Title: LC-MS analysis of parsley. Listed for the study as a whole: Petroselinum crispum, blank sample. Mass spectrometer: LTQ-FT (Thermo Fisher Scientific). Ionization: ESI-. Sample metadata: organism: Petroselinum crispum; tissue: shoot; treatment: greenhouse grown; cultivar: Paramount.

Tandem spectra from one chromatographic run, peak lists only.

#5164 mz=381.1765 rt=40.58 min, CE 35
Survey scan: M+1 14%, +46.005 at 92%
249.0918 (100), 177.0340 (10), 160.9842 (9), 217.0718 (5), 218.1552 (4), 363.2322 (2), 233.1678 (2), 219.1725 (1), 158.9612 (1), 125.0286 (1), 260.2508 (1), 293.1681 (1)

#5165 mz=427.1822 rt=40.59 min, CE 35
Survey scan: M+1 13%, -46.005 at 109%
381.3486 (100), 365.1049 (15), 233.0770 (13), 308.1017 (12), 397.0137 (9), 371.3141 (8), 367.3996 (8), 379.0612 (8), 294.2842 (8), 163.0922 (5), 241.0826 (4)

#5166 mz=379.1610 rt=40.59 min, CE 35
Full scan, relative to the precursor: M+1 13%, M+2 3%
217.1060 (100), 259.1949 (19), 361.2386 (11), 199.1094 (9), 155.1635 (7), 213.2032 (7), 171.1527 (3), 241.1896 (2), 231.2094 (1), 223.2084 (1), 201.1458 (1), 270.9979 (1)

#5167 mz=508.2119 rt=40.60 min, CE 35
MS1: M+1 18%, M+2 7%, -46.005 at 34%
462.2345 (100), 490.3634 (28), 346.1953 (22), 489.1668 (15), 448.3199 (11), 345.2233 (7), 390.2466 (6), 421.2206 (6), 175.0108 (6), 447.3450 (5), 446.4923 (4), 471.3756 (4), 314.1286 (4), 389.3411 (4), 472.3220 (4), 451.1550 (3), 335.1257 (3), 332.3234 (3)

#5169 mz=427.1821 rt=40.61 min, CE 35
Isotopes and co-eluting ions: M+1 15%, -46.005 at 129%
381.2953 (100), 410.1877 (45), 409.3918 (31), 305.8785 (29), 412.2826 (28), 251.1400 (24), 168.9042 (22), 367.2527 (20), 325.9790 (19), 283.3264 (19), 365.3798 (19), 356.0768 (18), 142.9922 (16), 336.3069 (12), 392.0052 (11), 337.1460 (8)

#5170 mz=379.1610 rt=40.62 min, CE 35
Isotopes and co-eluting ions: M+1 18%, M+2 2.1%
217.0955 (100), 259.0706 (22), 361.1758 (13), 199.0368 (10), 213.1319 (8), 155.1227 (8), 241.1703 (2), 171.1383 (2), 271.1119 (2), 223.0660 (2), 201.2130 (1)

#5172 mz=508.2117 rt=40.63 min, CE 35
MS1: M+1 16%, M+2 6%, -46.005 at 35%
462.3249 (100), 490.3819 (51), 346.1638 (25), 489.3129 (18), 447.1320 (15), 448.1650 (15), 461.1404 (10), 174.9052 (8), 333.3425 (6), 345.0922 (5), 471.4187 (4), 472.4149 (4), 376.4228 (3), 176.0657 (3), 304.3719 (3), 157.0398 (3), 430.6562 (3), 368.1042 (3)

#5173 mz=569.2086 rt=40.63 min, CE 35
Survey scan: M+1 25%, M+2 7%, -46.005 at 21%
525.2582 (100), 551.3865 (11), 393.2568 (8), 550.4834 (3), 523.2426 (2), 447.1285 (2), 521.2910 (2), 509.2525 (1), 375.3839 (1), 407.2446 (1)

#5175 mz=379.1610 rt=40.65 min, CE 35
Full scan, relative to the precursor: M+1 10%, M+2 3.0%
217.1331 (100), 259.2048 (20), 361.2422 (11), 199.1931 (9), 213.1731 (7), 155.1194 (7), 171.1932 (2), 201.1278 (2), 241.1340 (2), 231.1405 (2), 271.1939 (2), 223.1628 (1), 137.0886 (1)

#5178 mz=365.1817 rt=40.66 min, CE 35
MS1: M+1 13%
347.2214 (100), 203.2137 (59), 157.0794 (7), 319.2445 (5), 301.1756 (4), 245.2889 (2), 161.0333 (2), 185.1152 (2), 113.0209 (1), 159.0801 (1)

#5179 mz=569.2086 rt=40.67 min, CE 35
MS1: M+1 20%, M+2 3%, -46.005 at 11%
525.2510 (100), 393.2584 (3), 551.4608 (3), 447.2615 (1), 523.2662 (1), 550.7596 (1)

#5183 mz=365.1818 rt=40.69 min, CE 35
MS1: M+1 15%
347.2259 (100), 203.1830 (66), 157.0846 (5), 319.2023 (5), 301.2166 (5), 245.2567 (3), 161.0441 (3), 112.9232 (2), 185.1491 (2), 187.1358 (1), 159.1053 (1), 199.1727 (1)

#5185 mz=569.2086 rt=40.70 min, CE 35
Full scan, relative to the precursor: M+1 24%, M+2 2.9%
525.1870 (100), 551.2547 (4), 393.2957 (3), 447.2366 (1), 550.2100 (1)

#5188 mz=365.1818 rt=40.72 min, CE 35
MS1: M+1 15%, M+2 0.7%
347.2875 (100), 203.1012 (61), 157.1172 (8), 319.2456 (7), 301.2193 (4), 160.9862 (3), 245.1902 (3), 185.1335 (2), 199.2085 (2), 257.2724 (1), 112.9522 (1), 305.2473 (1), 287.2458 (1), 127.0969 (1)

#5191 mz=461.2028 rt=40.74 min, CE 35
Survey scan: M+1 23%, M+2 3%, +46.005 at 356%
293.1625 (100), 367.2097 (90), 329.0824 (85), 415.1516 (52), 233.1033 (43), 191.0331 (28), 148.9062 (27), 443.2913 (26), 235.0338 (20), 161.0161 (20), 429.2474 (19), 299.2326 (15), 311.0598 (15), 341.1711 (12), 167.0026 (11), 143.0081 (7), 251.0255 (7), 179.0977 (5)

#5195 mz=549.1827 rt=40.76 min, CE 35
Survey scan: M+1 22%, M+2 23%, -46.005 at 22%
341.1825 (100), 502.9664 (27), 531.2669 (25), 530.2051 (16), 489.4265 (15), 517.1855 (13), 387.1746 (12), 507.3408 (11), 445.3707 (10), 417.3290 (9), 502.0254 (8), 430.2022 (8), 513.2866 (7), 427.0489 (7), 175.1106 (6), 429.2174 (5), 458.8506 (5), 506.4489 (4)

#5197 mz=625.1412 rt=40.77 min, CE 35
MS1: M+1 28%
301.0889 (100), 300.2009 (43), 343.0505 (14), 463.2285 (7), 271.1061 (7), 607.4059 (6), 255.1014 (4), 606.5361 (4), 179.0554 (2), 373.0775 (2), 273.1479 (2), 499.2489 (2), 355.0793 (1), 581.3919 (1), 299.0522 (1), 297.1852 (1), 481.3169 (1), 229.1580 (1)

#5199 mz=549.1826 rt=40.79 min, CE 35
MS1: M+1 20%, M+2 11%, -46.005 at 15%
341.1354 (100), 502.7048 (33), 501.9068 (5), 489.1995 (3), 530.3418 (3), 531.2896 (3), 505.2310 (2), 387.2549 (2), 179.1823 (2), 445.1918 (2), 507.3788 (2), 504.2141 (1), 430.1730 (1), 417.1671 (1)

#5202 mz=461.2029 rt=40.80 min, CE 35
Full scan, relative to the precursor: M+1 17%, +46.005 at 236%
415.2350 (100), 293.1207 (82), 367.2395 (68), 329.1901 (54), 233.0477 (30), 341.1994 (27), 191.0762 (27), 148.9505 (17), 235.0945 (16), 167.0571 (14), 299.2410 (13), 161.0491 (11), 311.0793 (11), 220.9408 (7), 443.2556 (7), 417.1811 (6), 209.1313 (5), 401.1363 (4)

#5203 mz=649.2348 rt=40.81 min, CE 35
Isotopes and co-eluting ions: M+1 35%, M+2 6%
605.2579 (100), 631.2882 (2), 561.4346 (2), 487.1938 (1)

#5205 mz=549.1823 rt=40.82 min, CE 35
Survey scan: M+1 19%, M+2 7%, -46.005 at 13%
341.1530 (100), 502.9310 (23), 502.0962 (6), 531.2401 (4), 504.9736 (3), 489.3170 (3), 507.4159 (2), 387.1363 (2), 530.4361 (2), 445.3147 (2), 179.1894 (2), 461.2668 (1), 500.9839 (1), 427.0535 (1)

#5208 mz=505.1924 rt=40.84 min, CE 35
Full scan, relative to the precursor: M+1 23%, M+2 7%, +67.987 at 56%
486.1507 (100), 487.1764 (84), 400.1180 (41), 401.2165 (29), 474.1647 (14), 399.1550 (12), 475.3414 (10), 445.2203 (8), 459.2825 (6), 418.1380 (6), 419.2336 (4), 175.0050 (4), 417.1449 (3), 387.2087 (3), 235.1887 (3), 157.1533 (3), 473.3609 (3), 337.2133 (3)

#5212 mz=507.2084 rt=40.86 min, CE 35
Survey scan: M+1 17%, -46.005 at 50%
461.2341 (100), 345.2660 (13), 489.2430 (12), 303.2003 (12), 447.3553 (6), 488.4470 (4), 463.2403 (3), 327.1907 (2), 446.3230 (1), 175.0813 (1), 471.2848 (1), 445.5061 (1)

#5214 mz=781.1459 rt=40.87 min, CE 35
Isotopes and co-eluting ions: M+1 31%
693.1787 (100), 489.1021 (18), 736.6788 (11), 531.1673 (10), 651.1436 (2), 763.2587 (1), 447.2657 (1), 573.0411 (1), 555.2098 (1), 633.2000 (1)

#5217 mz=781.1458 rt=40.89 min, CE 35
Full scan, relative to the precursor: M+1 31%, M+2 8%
693.1617 (100), 489.2329 (17), 531.2655 (12), 736.9548 (7), 736.2200 (1), 573.1342 (1), 447.1667 (1), 633.1323 (1)

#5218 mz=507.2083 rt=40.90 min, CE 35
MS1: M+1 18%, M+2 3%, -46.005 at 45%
461.2504 (100), 303.1907 (7), 489.3211 (4), 345.2115 (4), 447.3379 (2), 327.2149 (2), 463.1335 (1)

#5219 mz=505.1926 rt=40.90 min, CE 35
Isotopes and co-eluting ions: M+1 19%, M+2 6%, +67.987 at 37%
487.1481 (100), 486.0643 (52), 401.2016 (29), 400.0886 (26), 459.2579 (13), 445.3053 (12), 157.0595 (9), 399.0100 (9), 475.1400 (8), 474.2100 (7), 419.2216 (7), 175.0333 (5), 418.3241 (5), 387.2501 (5), 173.0413 (4), 329.1439 (4), 461.0787 (4), 160.9273 (4)

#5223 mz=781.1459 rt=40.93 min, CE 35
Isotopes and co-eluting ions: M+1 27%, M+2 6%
693.1866 (100), 489.2220 (16), 531.1738 (11), 736.8934 (8), 633.1308 (1), 573.0960 (1)

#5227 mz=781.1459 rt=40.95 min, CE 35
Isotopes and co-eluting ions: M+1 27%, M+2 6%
694.2194 (100), 490.0382 (15), 764.2245 (12), 532.1439 (11), 602.2842 (9), 693.5966 (9), 738.3037 (8), 447.3087 (4), 606.4629 (4), 737.6127 (4), 497.3627 (4), 701.5568 (4), 620.3071 (3), 619.3829 (3), 537.5390 (3), 682.6766 (3), 610.9171 (2), 656.4516 (2)

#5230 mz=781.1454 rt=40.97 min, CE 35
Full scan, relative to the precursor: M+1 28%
694.1022 (100), 490.3091 (13), 737.8630 (12), 532.2156 (9), 692.3480 (7), 620.0573 (6), 448.3064 (4), 764.3423 (4), 489.2021 (4), 424.0643 (4), 619.0939 (3), 650.9839 (2), 695.6727 (2), 606.4797 (2), 767.9009 (2), 334.2820 (2), 674.6691 (2), 722.1467 (2)

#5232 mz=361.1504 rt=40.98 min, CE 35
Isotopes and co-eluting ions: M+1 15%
199.0352 (100), 155.0886 (30), 343.3125 (2)

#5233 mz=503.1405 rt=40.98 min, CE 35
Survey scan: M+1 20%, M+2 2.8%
485.1497 (100), 399.1383 (50), 473.1583 (14), 417.1545 (7), 371.2299 (2)

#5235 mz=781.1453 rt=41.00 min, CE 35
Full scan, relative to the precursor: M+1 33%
694.1777 (100), 490.1299 (32), 448.0222 (22), 619.8733 (19), 620.5046 (15), 764.0085 (14), 693.1805 (12), 500.2111 (9), 284.0621 (7), 485.2399 (7), 489.2603 (7), 738.4114 (6), 723.7498 (6), 457.5564 (6), 606.1237 (6), 734.5244 (6), 259.9594 (5), 653.3235 (5)

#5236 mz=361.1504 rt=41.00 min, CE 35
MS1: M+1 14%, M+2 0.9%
199.0416 (100), 155.1831 (32), 343.1311 (2)

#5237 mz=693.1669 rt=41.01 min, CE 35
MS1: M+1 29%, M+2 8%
489.1887 (100), 285.0370 (53), 488.2707 (12), 531.0813 (9), 327.2085 (9), 429.1439 (2), 633.2231 (2), 649.3581 (1), 309.1305 (1)

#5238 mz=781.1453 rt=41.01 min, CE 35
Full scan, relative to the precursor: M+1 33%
695.1327 (100), 765.3433 (30), 621.2718 (18), 697.3533 (15), 739.1680 (13), 693.6929 (10), 723.0983 (8), 667.1862 (8), 607.5992 (8), 601.9935 (8), 575.2339 (7), 662.1480 (7), 620.1187 (7), 675.2827 (7), 685.2328 (6), 687.5013 (6), 606.4390 (5), 665.4033 (5)

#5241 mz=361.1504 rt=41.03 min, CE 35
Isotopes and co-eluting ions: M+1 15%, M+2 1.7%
199.1559 (100), 155.1548 (31), 343.1187 (3)

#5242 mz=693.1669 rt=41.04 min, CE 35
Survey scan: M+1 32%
489.1746 (100), 285.1321 (60), 488.4606 (20), 531.1377 (10), 327.1115 (10), 429.1738 (4), 633.1567 (3), 284.2278 (2), 283.1083 (1)

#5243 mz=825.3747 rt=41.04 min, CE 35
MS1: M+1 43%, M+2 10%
781.2493 (100), 807.3568 (37), 745.3504 (37), 739.3578 (31), 616.3920 (19), 806.3498 (17), 764.9465 (15), 597.3922 (14), 649.3008 (14), 663.1282 (12), 645.1765 (10), 720.2653 (10), 803.4852 (10), 361.3953 (9), 580.5222 (8), 499.3325 (8), 702.7509 (8), 735.3022 (7)

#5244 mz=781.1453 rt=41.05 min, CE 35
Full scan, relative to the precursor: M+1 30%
695.2679 (100), 765.2170 (40), 738.6126 (25), 694.4445 (19), 693.3215 (17), 620.5994 (17), 752.6819 (16), 621.3986 (15), 491.1716 (14), 739.2927 (13), 723.2863 (11), 551.4693 (8), 531.1840 (8), 735.2365 (7), 452.1012 (7), 455.3154 (7), 536.8550 (7), 544.4898 (7)

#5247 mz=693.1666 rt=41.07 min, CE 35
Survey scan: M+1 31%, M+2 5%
489.0351 (100), 285.1029 (48), 327.1708 (8), 531.1666 (8), 429.1216 (3), 633.2095 (3)

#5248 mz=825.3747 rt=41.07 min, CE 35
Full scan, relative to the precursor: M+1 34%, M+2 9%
781.2588 (100), 616.3831 (38), 745.3709 (36), 597.3813 (33), 807.3532 (31), 649.3270 (30), 739.3190 (27), 634.2289 (24), 705.3910 (22), 615.4916 (18), 663.4655 (9), 691.3892 (9), 596.4327 (9), 617.4216 (8), 789.2369 (8), 645.0679 (8), 483.3477 (7), 447.2050 (7)

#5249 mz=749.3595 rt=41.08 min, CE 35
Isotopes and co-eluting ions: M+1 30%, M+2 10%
705.2361 (100), 731.2714 (73), 431.2015 (61), 335.3528 (55), 577.3356 (36), 485.2244 (31), 585.1631 (31), 628.7568 (26), 573.4434 (26), 689.3604 (20), 717.6514 (19), 643.1971 (19), 568.6283 (18), 583.1102 (18), 569.3626 (18), 663.1800 (17), 631.2665 (17), 601.3835 (15)

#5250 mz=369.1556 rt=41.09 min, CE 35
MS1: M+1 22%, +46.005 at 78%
351.1498 (100), 325.2651 (13), 353.9141 (10), 225.2659 (6), 247.0736 (6), 335.0363 (5), 323.0294 (5), 160.8778 (5), 341.1588 (4), 287.1445 (4), 140.8386 (3), 158.9435 (3), 156.9995 (3), 309.1587 (2), 309.8479 (2), 307.1713 (2), 328.3310 (1)

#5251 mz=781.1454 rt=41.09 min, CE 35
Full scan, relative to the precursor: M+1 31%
695.1960 (100), 603.2323 (41), 765.4320 (27), 697.3596 (21), 607.0394 (19), 663.0530 (18), 723.5571 (16), 747.5331 (13), 722.2131 (10), 693.5459 (10), 556.9778 (9), 675.2460 (8), 703.4175 (8), 738.9299 (8), 655.4448 (8), 621.2526 (8), 532.8047 (7), 766.4097 (7)

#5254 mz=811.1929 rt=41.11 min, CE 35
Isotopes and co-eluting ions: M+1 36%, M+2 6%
605.2010 (100), 563.2208 (21), 766.7088 (19), 767.3464 (12), 723.0511 (3), 477.1641 (2), 793.2438 (2), 489.3050 (2), 519.1171 (1), 677.4182 (1), 634.3930 (1)

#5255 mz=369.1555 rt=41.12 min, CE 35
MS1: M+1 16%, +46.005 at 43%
351.2894 (100), 354.4032 (14), 325.2825 (10), 341.1639 (10), 254.8842 (7), 309.0930 (6), 121.0879 (3), 335.1771 (2), 161.0266 (2)

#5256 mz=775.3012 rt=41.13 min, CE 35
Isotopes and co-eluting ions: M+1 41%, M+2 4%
731.1476 (100), 611.1156 (88), 757.2969 (84), 613.1317 (75), 431.2416 (51), 413.1032 (30), 595.4112 (22), 715.2019 (21), 481.3520 (19), 599.4374 (19), 443.1034 (17), 463.3766 (16), 457.0775 (16), 685.2083 (16), 745.1795 (14), 557.1838 (13), 417.1140 (12), 592.9606 (12)

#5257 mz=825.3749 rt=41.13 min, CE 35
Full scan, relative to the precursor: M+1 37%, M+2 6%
781.2493 (100), 807.4935 (75), 739.3244 (48), 745.3666 (46), 634.2636 (39), 616.3771 (35), 735.4300 (34), 649.3394 (32), 806.6872 (32), 483.3793 (25), 597.3262 (19), 789.3456 (15), 596.0944 (14), 663.1685 (14), 765.2430 (13), 707.1633 (12), 598.3578 (11), 687.0447 (8)

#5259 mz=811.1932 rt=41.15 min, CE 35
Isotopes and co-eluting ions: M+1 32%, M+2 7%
605.1535 (100), 767.1270 (16), 563.2464 (13), 766.4892 (5), 723.0984 (2), 477.2957 (1), 519.2269 (1)

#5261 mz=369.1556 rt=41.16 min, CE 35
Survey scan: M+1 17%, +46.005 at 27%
351.2210 (100), 309.2249 (12), 307.3402 (10), 354.3161 (8), 327.1631 (7), 179.0543 (7), 355.3603 (5), 323.8714 (4), 296.9759 (4), 323.0115 (3), 132.9840 (3), 205.0653 (3), 121.0382 (3), 261.2368 (2), 142.8712 (2), 190.9179 (2)

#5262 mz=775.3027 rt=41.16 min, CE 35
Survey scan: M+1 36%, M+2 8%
731.2872 (100), 611.1794 (67), 757.3234 (51), 613.1293 (44), 431.2220 (33), 457.1949 (31), 685.4965 (20), 715.3317 (17), 429.3970 (14), 639.3262 (14), 637.5535 (11), 713.3643 (11), 744.4255 (10), 643.3421 (10), 728.8776 (10), 447.4519 (10), 517.3300 (9), 594.9726 (9)

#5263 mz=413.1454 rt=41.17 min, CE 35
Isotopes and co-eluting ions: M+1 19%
368.6773 (100), 269.0113 (92), 340.3422 (91), 292.3135 (87), 395.3283 (73), 251.3128 (59), 308.0856 (55), 178.9619 (52), 353.1324 (47), 250.3087 (45), 386.2197 (38), 315.3086 (30), 365.4013 (27), 369.3183 (22), 321.1714 (20), 366.8999 (16)

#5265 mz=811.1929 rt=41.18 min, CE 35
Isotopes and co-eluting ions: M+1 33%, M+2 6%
605.1898 (100), 767.0547 (14), 563.2363 (8), 766.3563 (2), 519.2123 (2), 723.1622 (2), 793.4262 (1)

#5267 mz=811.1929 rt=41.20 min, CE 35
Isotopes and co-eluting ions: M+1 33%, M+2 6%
606.2733 (100), 605.3002 (52), 768.1139 (24), 767.2645 (20), 724.1298 (8), 564.2996 (7), 563.4838 (6), 794.2552 (5), 520.1013 (4), 631.4868 (4), 793.4044 (4), 478.2764 (4), 615.7049 (3), 519.1157 (3), 562.2697 (3), 635.3500 (2), 632.3843 (2), 477.1298 (2)

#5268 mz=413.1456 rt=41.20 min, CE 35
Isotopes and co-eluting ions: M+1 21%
251.0933 (100), 369.4554 (49), 383.3189 (49), 377.3301 (39), 313.0711 (34), 179.0792 (27), 325.3404 (23), 312.0617 (22), 209.2305 (21), 250.1201 (19), 395.9935 (19), 161.2003 (17), 350.2877 (14), 268.9968 (13), 337.9427 (13), 394.8312 (12), 137.0049 (11)

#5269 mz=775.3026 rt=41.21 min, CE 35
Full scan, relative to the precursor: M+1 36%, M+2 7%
731.3651 (100), 611.2847 (78), 613.2833 (70), 757.1466 (70), 595.2571 (63), 361.0988 (35), 689.4008 (30), 447.1843 (25), 715.2563 (24), 643.4588 (23), 730.7244 (22), 463.1584 (21), 598.4062 (21), 431.4122 (20), 599.3906 (20), 727.1225 (19), 473.2634 (18), 512.5502 (17)

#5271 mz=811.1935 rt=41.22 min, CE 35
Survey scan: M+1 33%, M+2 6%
606.2094 (100), 605.2404 (38), 768.2202 (20), 767.5192 (18), 724.2427 (13), 564.2892 (8), 520.2624 (8), 793.4050 (8), 794.4616 (6), 519.2672 (4), 478.0322 (4), 562.1357 (4), 691.3671 (4), 796.7609 (3), 723.5090 (3), 636.5253 (3), 632.4988 (2), 563.1187 (2)

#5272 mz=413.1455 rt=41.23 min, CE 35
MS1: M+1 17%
369.3142 (100), 326.2321 (31), 394.3084 (28), 299.3425 (23), 398.0364 (23), 337.0635 (21), 385.0945 (17), 395.1989 (16), 341.1097 (15), 162.9171 (14), 340.3325 (14), 325.0746 (14), 357.1465 (12), 383.2055 (11)

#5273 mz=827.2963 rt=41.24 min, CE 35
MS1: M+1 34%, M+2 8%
651.4714 (100), 809.3908 (70), 782.9524 (58), 650.7790 (35), 767.3173 (24), 808.4293 (19), 736.2128 (19), 665.4281 (18), 471.3743 (14), 749.3041 (14), 369.2802 (13), 765.3448 (12), 636.2515 (12), 629.4518 (11), 635.1065 (11), 711.1069 (10), 718.1946 (10), 695.4150 (9)
